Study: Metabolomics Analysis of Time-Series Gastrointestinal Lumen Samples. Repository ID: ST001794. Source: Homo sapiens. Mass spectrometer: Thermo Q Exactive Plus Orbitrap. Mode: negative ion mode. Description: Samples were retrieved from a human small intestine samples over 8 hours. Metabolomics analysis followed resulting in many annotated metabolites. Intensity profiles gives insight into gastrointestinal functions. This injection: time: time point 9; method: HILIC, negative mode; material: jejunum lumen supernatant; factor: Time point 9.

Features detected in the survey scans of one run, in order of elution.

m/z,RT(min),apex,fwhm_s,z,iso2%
75.007,14.44,9.5e4,9,-,-
132.866,14.45,1.3e5,1,-,-
84.008,14.45,7.8e4,4,-,-
101.932,14.46,1.9e5,3,-,-
82.953,14.46,8.7e4,5,-,-
89.023,14.47,3.1e5,13,-,-
144.922,14.47,5.0e5,4,-,-
102.955,14.47,1.9e5,8,-,-
132.866,14.47,1.4e5,2,-,-
92.926,14.49,6.2e5,2,-,-
144.922,14.49,5.4e5,1,-,-
101.932,14.49,2.1e5,2,-,-
82.953,14.49,9.4e4,4,-,-
96.959,14.51,1.1e5,8,-,-
98.938,14.51,9.0e4,12,-,-
84.008,14.53,1.3e5,6,1,-
132.866,14.53,1.3e5,1,-,-
98.938,14.53,8.7e4,2,-,-
96.921,14.54,7.8e4,16,-,-
160.934,14.55,1.8e5,43,-,-
98.938,14.56,1.0e5,2,-,-
132.866,14.56,1.4e5,2,-,-
212.078,14.56,8.6e4,1,-,-
160.934,14.59,1.6e5,4,-,-
132.866,14.60,1.2e5,3,-,-
98.938,14.60,1.1e5,1,-,-
101.932,14.61,2.8e5,7,-,-
96.959,14.61,1.1e5,6,-,-
102.956,14.62,1.3e5,1,-,-
98.938,14.62,1.1e5,2,-,-
96.959,14.62,1.1e5,1,-,-
134.893,14.62,3.0e5,10,-,-
101.932,14.63,2.8e5,1,-,-
132.866,14.63,1.2e5,1,-,-
85.003,14.63,7.8e4,3,-,-
82.953,14.63,8.2e4,20,-,-
160.934,14.65,1.6e5,11,-,-
85.003,14.65,7.7e4,3,-,-
112.984,14.66,4.5e5,2,-,-
61.987,14.66,3.0e5,2,-,-
